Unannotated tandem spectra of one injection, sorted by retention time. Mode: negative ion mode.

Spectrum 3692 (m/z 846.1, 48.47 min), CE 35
medium (5 to 20%): m/z 732.2 762.7 819.4
strong (20 to 50%): m/z 786.9 809.7 828.7
very strong (over 50%): m/z 801.1 827.6

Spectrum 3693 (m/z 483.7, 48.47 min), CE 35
strong (20 to 50%): m/z 447.1 454.7 463.6 465.1 474.4
very strong (over 50%): m/z 415.0 437.3 438.2 466.1 472.7

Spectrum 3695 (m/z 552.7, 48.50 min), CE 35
strong (20 to 50%): m/z 505.7 506.7 516.6 524.4 535.6 536.7 543.8
very strong (over 50%): m/z 221.8 509.0 534.8

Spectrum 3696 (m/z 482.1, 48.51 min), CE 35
strong (20 to 50%): m/z 202.4 386.1 393.1 397.9 420.1
very strong (over 50%): m/z 436.6 437.3 446.2 464.0 465.0

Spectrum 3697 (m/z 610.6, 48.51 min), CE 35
strong (20 to 50%): m/z 526.1 537.1 563.9 565.1 566.9 607.9
very strong (over 50%): m/z 418.1 583.6 591.7 593.0

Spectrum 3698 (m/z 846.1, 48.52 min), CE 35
medium (5 to 20%): m/z 821.2 841.1
strong (20 to 50%): m/z 735.7 769.6 818.0
very strong (over 50%): m/z 428.6 771.7 799.9 828.0

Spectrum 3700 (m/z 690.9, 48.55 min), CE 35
medium (5 to 20%): m/z 405.1 595.3 601.8 655.4 668.6
strong (20 to 50%): m/z 241.8 663.1
very strong (over 50%): m/z 623.2 644.8 672.8

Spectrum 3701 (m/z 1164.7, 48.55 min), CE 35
very strong (over 50%): m/z 881.5 1117.9

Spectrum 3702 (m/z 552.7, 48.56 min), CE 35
strong (20 to 50%): m/z 389.9 457.2 490.7 494.1 529.5
very strong (over 50%): m/z 409.0 456.4 506.3 535.1 552.7

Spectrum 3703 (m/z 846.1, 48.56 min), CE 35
medium (5 to 20%): m/z 836.8
strong (20 to 50%): m/z 743.8 799.6 828.5
very strong (over 50%): m/z 465.4 760.9 763.4 801.7 803.7 837.6

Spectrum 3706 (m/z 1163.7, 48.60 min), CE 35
strong (20 to 50%): m/z 1003.3 1076.8 1126.1
very strong (over 50%): m/z 1145.8

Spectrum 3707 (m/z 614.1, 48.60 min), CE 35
strong (20 to 50%): m/z 375.4 397.3 510.8 526.5 530.2 570.1
very strong (over 50%): m/z 483.2 554.6 568.0 590.4

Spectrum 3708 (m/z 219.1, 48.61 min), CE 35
weak (up to 5%): m/z 175.1 201.9
very strong (over 50%): m/z 201.1

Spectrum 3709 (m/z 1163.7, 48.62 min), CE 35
very strong (over 50%): m/z 1123.5 1146.5

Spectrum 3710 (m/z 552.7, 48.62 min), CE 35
strong (20 to 50%): m/z 463.0 493.3 508.4 509.2 516.0 533.0 535.7 552.5
very strong (over 50%): m/z 462.1 534.9

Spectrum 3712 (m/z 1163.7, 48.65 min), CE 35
very strong (over 50%): m/z 1060.7

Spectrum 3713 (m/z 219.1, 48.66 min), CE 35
weak (up to 5%): m/z 203.0
medium (5 to 20%): m/z 202.0
very strong (over 50%): m/z 201.1

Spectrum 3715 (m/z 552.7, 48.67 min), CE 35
medium (5 to 20%): m/z 419.0 452.5 491.8 509.1 516.3 535.9 543.5 552.8
strong (20 to 50%): m/z 535.0
very strong (over 50%): m/z 529.7

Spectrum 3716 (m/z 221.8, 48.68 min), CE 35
weak (up to 5%): m/z 175.8 178.0 206.9
medium (5 to 20%): m/z 205.4 221.9
strong (20 to 50%): m/z 204.0
very strong (over 50%): m/z 203.2

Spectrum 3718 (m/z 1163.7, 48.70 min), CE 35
very strong (over 50%): m/z 837.7 1105.4 1113.7

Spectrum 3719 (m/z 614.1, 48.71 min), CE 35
medium (5 to 20%): m/z 523.9 583.3
strong (20 to 50%): m/z 342.2 457.4 567.9 579.0 592.0 597.1
very strong (over 50%): m/z 569.0 596.4

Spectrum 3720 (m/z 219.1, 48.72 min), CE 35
medium (5 to 20%): m/z 201.8
very strong (over 50%): m/z 201.1

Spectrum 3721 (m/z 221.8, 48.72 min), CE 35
weak (up to 5%): m/z 179.2 183.9 193.1 205.1
medium (5 to 20%): m/z 176.0 206.7 221.9
strong (20 to 50%): m/z 203.1
very strong (over 50%): m/z 203.9

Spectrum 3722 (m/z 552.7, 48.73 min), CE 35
medium (5 to 20%): m/z 523.8
strong (20 to 50%): m/z 438.2 456.5 497.4 507.0 521.1 531.4 543.3
very strong (over 50%): m/z 491.1 506.1

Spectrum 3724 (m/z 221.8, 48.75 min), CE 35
weak (up to 5%): m/z 193.2 204.8 206.3
medium (5 to 20%): m/z 175.1 177.5 192.1 221.8
strong (20 to 50%): m/z 178.1
very strong (over 50%): m/z 203.2 203.9

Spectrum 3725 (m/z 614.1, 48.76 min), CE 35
medium (5 to 20%): m/z 431.5 534.5 570.2 596.0
strong (20 to 50%): m/z 465.3 524.4 528.1 533.0
very strong (over 50%): m/z 546.3 567.8

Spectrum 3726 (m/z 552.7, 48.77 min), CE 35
strong (20 to 50%): m/z 525.0 534.2
very strong (over 50%): m/z 409.0 441.4 456.3 484.8 535.1 536.6 543.7 544.9

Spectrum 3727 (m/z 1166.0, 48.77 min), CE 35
weak (up to 5%): m/z 1116.4
medium (5 to 20%): m/z 804.1 805.9 1147.7
very strong (over 50%): m/z 1006.0

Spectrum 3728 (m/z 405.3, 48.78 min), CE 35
weak (up to 5%): m/z 169.2 308.2 358.0 361.2
medium (5 to 20%): m/z 369.2 385.4 387.0 387.9
strong (20 to 50%): m/z 341.4
very strong (over 50%): m/z 359.3

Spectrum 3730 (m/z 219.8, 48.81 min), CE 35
strong (20 to 50%): m/z 202.0
very strong (over 50%): m/z 201.2

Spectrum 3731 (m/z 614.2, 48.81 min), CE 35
medium (5 to 20%): m/z 546.0 595.3
strong (20 to 50%): m/z 384.4 433.7 567.7 577.9 581.7 604.8 605.7
very strong (over 50%): m/z 596.2

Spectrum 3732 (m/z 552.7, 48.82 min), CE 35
medium (5 to 20%): m/z 380.1 410.1 456.4
strong (20 to 50%): m/z 221.9 484.9 506.9 516.6 534.4
very strong (over 50%): m/z 462.4 535.1

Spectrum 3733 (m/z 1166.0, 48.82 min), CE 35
medium (5 to 20%): m/z 1139.0 1142.9 1147.7
strong (20 to 50%): m/z 1152.1
very strong (over 50%): m/z 1006.2

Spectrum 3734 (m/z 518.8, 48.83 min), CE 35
strong (20 to 50%): m/z 363.4 483.3
very strong (over 50%): m/z 431.2 444.9 472.5 476.0 500.3 500.9 503.9 514.8

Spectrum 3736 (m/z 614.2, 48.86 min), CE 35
medium (5 to 20%): m/z 504.1 556.1 595.9 614.0
strong (20 to 50%): m/z 524.0 568.2 569.1 595.3 605.0
very strong (over 50%): m/z 596.6

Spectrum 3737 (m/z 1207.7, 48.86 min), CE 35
medium (5 to 20%): m/z 1170.9 1187.4
strong (20 to 50%): m/z 1176.1
very strong (over 50%): m/z 1143.1 1145.6 1152.5 1198.9

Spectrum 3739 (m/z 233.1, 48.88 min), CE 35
weak (up to 5%): m/z 217.2
very strong (over 50%): m/z 215.1

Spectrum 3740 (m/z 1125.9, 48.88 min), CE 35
medium (5 to 20%): m/z 1078.4
strong (20 to 50%): m/z 1108.6
very strong (over 50%): m/z 1094.4 1125.9

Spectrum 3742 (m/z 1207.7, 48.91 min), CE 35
very strong (over 50%): m/z 1196.3

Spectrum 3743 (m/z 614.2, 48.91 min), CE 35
strong (20 to 50%): m/z 523.9 586.9 604.9
very strong (over 50%): m/z 527.0 549.5 569.5 572.4 577.0 595.9 596.8

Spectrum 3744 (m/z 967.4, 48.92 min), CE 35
medium (5 to 20%): m/z 882.6
strong (20 to 50%): m/z 899.5 967.7
very strong (over 50%): m/z 648.5 761.3 807.1 922.1 926.5 945.3 952.4

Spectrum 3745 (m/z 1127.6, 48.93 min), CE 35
very strong (over 50%): m/z 1098.2 1127.3

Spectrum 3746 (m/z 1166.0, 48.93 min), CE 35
medium (5 to 20%): m/z 1052.0
strong (20 to 50%): m/z 1086.1
very strong (over 50%): m/z 1006.1

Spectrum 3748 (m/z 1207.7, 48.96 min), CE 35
strong (20 to 50%): m/z 1161.7 1179.9
very strong (over 50%): m/z 1160.8

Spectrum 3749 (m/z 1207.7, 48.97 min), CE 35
medium (5 to 20%): m/z 1093.7
very strong (over 50%): m/z 1194.9

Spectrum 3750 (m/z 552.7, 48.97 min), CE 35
medium (5 to 20%): m/z 543.9
strong (20 to 50%): m/z 462.8 485.3 506.8 509.0 522.7
very strong (over 50%): m/z 222.0 534.1 534.9 544.9

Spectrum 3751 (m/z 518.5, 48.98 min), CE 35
medium (5 to 20%): m/z 446.3 449.7 451.0 464.1 507.0
strong (20 to 50%): m/z 428.3 472.8 482.4 483.1
very strong (over 50%): m/z 500.5

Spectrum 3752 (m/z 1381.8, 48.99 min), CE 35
very strong (over 50%): m/z 1230.1

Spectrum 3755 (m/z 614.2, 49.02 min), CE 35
strong (20 to 50%): m/z 411.7 438.1 519.0 600.0
very strong (over 50%): m/z 555.8 566.0 567.9 569.1 595.9 599.1

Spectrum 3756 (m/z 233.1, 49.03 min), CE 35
weak (up to 5%): m/z 189.0 217.2
very strong (over 50%): m/z 215.2

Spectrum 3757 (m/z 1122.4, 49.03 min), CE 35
strong (20 to 50%): m/z 786.4 1034.4 1094.3 1104.8
very strong (over 50%): m/z 1100.8 1122.6

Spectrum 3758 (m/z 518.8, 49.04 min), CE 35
strong (20 to 50%): m/z 435.3 442.0 455.3 461.3
very strong (over 50%): m/z 473.2 475.5 478.3 482.0 483.3 501.0

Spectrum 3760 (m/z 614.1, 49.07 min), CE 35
strong (20 to 50%): m/z 568.0 569.2 571.4 575.8 577.9 584.0 596.8 599.9
very strong (over 50%): m/z 527.2 595.9

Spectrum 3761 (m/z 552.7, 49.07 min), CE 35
strong (20 to 50%): m/z 201.9 245.2 492.5
very strong (over 50%): m/z 221.9 406.3 441.3 456.3 516.3 534.8 536.0

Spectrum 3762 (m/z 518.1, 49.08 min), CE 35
strong (20 to 50%): m/z 455.0 460.0 473.2
very strong (over 50%): m/z 406.3 413.5 432.0 481.4 482.3 499.9 500.9

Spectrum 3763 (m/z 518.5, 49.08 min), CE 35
strong (20 to 50%): m/z 286.3 327.4 397.0 446.5 473.2 501.2 509.1
very strong (over 50%): m/z 481.1 482.5 500.0

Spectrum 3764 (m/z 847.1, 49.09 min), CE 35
medium (5 to 20%): m/z 733.0
strong (20 to 50%): m/z 783.1 828.4 846.8
very strong (over 50%): m/z 803.7

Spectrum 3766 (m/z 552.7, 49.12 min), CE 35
medium (5 to 20%): m/z 441.9 449.2 481.1 505.5 531.5
strong (20 to 50%): m/z 287.2 509.2 530.1
very strong (over 50%): m/z 506.9 534.8

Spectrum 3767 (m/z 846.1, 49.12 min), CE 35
medium (5 to 20%): m/z 562.4 699.8 829.0
strong (20 to 50%): m/z 782.1 799.7 827.6
very strong (over 50%): m/z 822.7

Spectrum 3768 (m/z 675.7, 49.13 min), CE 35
medium (5 to 20%): m/z 607.4 612.2 629.6
strong (20 to 50%): m/z 583.0 654.4 657.9 666.8
very strong (over 50%): m/z 639.4 656.1 675.7

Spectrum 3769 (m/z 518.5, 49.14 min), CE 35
strong (20 to 50%): m/z 344.3 446.4 449.8 482.4 483.4 510.0
very strong (over 50%): m/z 470.5 481.8 499.6 508.5

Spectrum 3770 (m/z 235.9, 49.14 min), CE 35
weak (up to 5%): m/z 101.8 123.9
medium (5 to 20%): m/z 191.0 191.8 217.2 220.9
strong (20 to 50%): m/z 218.2
very strong (over 50%): m/z 145.9

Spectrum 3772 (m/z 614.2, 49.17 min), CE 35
medium (5 to 20%): m/z 570.0
strong (20 to 50%): m/z 481.0 518.1 577.7 605.0 614.5
very strong (over 50%): m/z 554.7 567.6 595.4 597.0

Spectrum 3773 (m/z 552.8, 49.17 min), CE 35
medium (5 to 20%): m/z 455.3
strong (20 to 50%): m/z 457.0 522.3 530.9 535.4
very strong (over 50%): m/z 492.2 506.1 506.9 534.4 543.6

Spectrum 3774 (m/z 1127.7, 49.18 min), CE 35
medium (5 to 20%): m/z 1034.2
strong (20 to 50%): m/z 926.3 1061.6 1127.6
very strong (over 50%): m/z 1058.6 1103.6

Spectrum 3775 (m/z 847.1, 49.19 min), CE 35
medium (5 to 20%): m/z 583.3 639.1 765.3 801.1 802.3
strong (20 to 50%): m/z 829.3
very strong (over 50%): m/z 767.7 782.1 800.4 837.7

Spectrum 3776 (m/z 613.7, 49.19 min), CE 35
strong (20 to 50%): m/z 330.9 478.0 522.3 556.7 569.6 595.9
very strong (over 50%): m/z 523.3 545.7 567.5 594.9

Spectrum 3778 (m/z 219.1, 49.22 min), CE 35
weak (up to 5%): m/z 202.0
very strong (over 50%): m/z 201.1

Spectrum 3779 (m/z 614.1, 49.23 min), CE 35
medium (5 to 20%): m/z 543.8 546.1 570.0 570.9 577.8 582.2 598.1
strong (20 to 50%): m/z 554.7 569.0
very strong (over 50%): m/z 596.4

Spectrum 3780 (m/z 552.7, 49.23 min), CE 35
strong (20 to 50%): m/z 469.3
very strong (over 50%): m/z 178.0 318.1 455.9 496.1 506.0 534.1 534.9 536.9 543.9

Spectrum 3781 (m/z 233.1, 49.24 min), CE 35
weak (up to 5%): m/z 188.9 233.1
very strong (over 50%): m/z 215.2

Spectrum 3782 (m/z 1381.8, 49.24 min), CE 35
medium (5 to 20%): m/z 1317.1
very strong (over 50%): m/z 1313.2

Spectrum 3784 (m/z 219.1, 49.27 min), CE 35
weak (up to 5%): m/z 175.0 203.1
medium (5 to 20%): m/z 201.9
very strong (over 50%): m/z 201.1

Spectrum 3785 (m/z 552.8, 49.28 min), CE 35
strong (20 to 50%): m/z 485.0 540.1
very strong (over 50%): m/z 222.0 404.9 460.5 474.5 494.3 507.3 524.1 535.0

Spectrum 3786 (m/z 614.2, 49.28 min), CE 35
strong (20 to 50%): m/z 464.1 497.5 517.7 533.5 595.7
very strong (over 50%): m/z 546.0 554.8 567.5 568.9 604.7

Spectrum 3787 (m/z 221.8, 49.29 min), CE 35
weak (up to 5%): m/z 192.9 194.3
medium (5 to 20%): m/z 177.0 178.1 183.8 200.9 205.0 222.0
very strong (over 50%): m/z 203.2 204.0

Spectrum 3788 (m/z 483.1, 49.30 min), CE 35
strong (20 to 50%): m/z 346.7 366.9 414.9 438.8 460.5 464.5 474.0
very strong (over 50%): m/z 407.3 437.1 465.2

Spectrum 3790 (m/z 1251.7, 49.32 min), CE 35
strong (20 to 50%): m/z 1251.6
very strong (over 50%): m/z 1195.1

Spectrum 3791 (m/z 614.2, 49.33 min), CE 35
strong (20 to 50%): m/z 235.2 351.3 369.2 546.0 554.1 568.8 594.0
very strong (over 50%): m/z 276.9 517.8 596.4

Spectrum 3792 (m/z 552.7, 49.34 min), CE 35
strong (20 to 50%): m/z 485.2 517.3 526.1 533.9
very strong (over 50%): m/z 456.2 471.9 507.2 508.9 532.0 543.7

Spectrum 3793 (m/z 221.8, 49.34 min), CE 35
weak (up to 5%): m/z 176.9 178.1 204.8 205.5
medium (5 to 20%): m/z 221.7
very strong (over 50%): m/z 203.7

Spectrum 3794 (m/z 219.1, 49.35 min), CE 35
weak (up to 5%): m/z 203.0
medium (5 to 20%): m/z 174.9 201.9
very strong (over 50%): m/z 201.1

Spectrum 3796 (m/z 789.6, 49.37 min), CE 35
medium (5 to 20%): m/z 298.7 789.8
strong (20 to 50%): m/z 721.3 780.1
very strong (over 50%): m/z 732.7 744.0 781.7

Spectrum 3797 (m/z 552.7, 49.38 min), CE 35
strong (20 to 50%): m/z 438.8 481.0
very strong (over 50%): m/z 457.7 484.4 493.2 506.0 507.0 509.9 533.9 535.3

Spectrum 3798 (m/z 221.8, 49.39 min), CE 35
weak (up to 5%): m/z 136.1 164.2 179.2 193.1
medium (5 to 20%): m/z 178.0 193.9 205.2 222.2
strong (20 to 50%): m/z 203.0
very strong (over 50%): m/z 203.9

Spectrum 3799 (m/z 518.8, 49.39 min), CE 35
medium (5 to 20%): m/z 475.8
strong (20 to 50%): m/z 377.1 397.0 472.4 473.6 475.0 495.8 509.1
very strong (over 50%): m/z 482.2 500.4

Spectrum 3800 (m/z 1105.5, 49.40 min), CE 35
strong (20 to 50%): m/z 1028.3 1086.1
very strong (over 50%): m/z 1085.4 1087.5

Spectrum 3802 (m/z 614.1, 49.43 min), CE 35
medium (5 to 20%): m/z 479.1 528.2
strong (20 to 50%): m/z 518.0 546.1 555.1 567.9 596.8 599.7 613.8
very strong (over 50%): m/z 595.8

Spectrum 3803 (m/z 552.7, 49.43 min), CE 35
strong (20 to 50%): m/z 432.7 443.1 484.9 501.4 516.1 534.8
very strong (over 50%): m/z 505.6 507.0 522.2 534.0

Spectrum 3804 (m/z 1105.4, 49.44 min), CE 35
medium (5 to 20%): m/z 1062.1
strong (20 to 50%): m/z 644.1 770.4 991.3 1065.8 1086.0
very strong (over 50%): m/z 1077.2

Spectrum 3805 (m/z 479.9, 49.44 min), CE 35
strong (20 to 50%): m/z 395.5 407.9 422.9 433.1 449.4 460.3
very strong (over 50%): m/z 434.0 435.9 443.6 461.7

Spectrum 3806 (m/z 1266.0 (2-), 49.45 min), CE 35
weak (up to 5%): m/z 1265.9
medium (5 to 20%): m/z 906.5 1006.2 1185.8 1287.5
very strong (over 50%): m/z 1106.1

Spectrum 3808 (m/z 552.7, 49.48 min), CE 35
strong (20 to 50%): m/z 456.6 479.8 496.1 506.3 508.2 514.4
very strong (over 50%): m/z 336.9 422.3 507.0 535.2

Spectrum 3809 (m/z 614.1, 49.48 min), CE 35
medium (5 to 20%): m/z 451.6
strong (20 to 50%): m/z 542.8 556.1 567.2 569.8 570.8 588.6 596.4 604.8
very strong (over 50%): m/z 567.9

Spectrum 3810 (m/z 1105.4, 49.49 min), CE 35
medium (5 to 20%): m/z 974.3
strong (20 to 50%): m/z 1085.8
very strong (over 50%): m/z 744.2 1084.3

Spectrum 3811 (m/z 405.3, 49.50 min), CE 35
weak (up to 5%): m/z 337.0 360.0
medium (5 to 20%): m/z 327.3 334.3 341.4 361.5 370.2 387.2 395.7
very strong (over 50%): m/z 359.3

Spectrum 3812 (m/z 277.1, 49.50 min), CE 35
weak (up to 5%): m/z 178.9 194.2 217.1 233.1 261.4
medium (5 to 20%): m/z 199.3 215.1 230.9 241.1
very strong (over 50%): m/z 259.2

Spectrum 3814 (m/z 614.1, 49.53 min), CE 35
strong (20 to 50%): m/z 496.0 543.0 576.7 578.0 587.2 598.2 606.3
very strong (over 50%): m/z 457.3 568.5 595.5

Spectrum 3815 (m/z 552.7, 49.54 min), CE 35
strong (20 to 50%): m/z 389.1 535.1 543.5 552.8
very strong (over 50%): m/z 221.9 456.2 503.8 507.0 529.7 534.1

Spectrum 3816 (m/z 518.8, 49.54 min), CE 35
strong (20 to 50%): m/z 422.1 456.5 457.2 473.2 483.0
very strong (over 50%): m/z 383.3 433.2 437.4 482.3 500.7

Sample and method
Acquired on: LTQ-FT (Thermo Fisher Scientific)
Run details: blank or medium control
Dataset: LC-MS analysis of parsley
Accession: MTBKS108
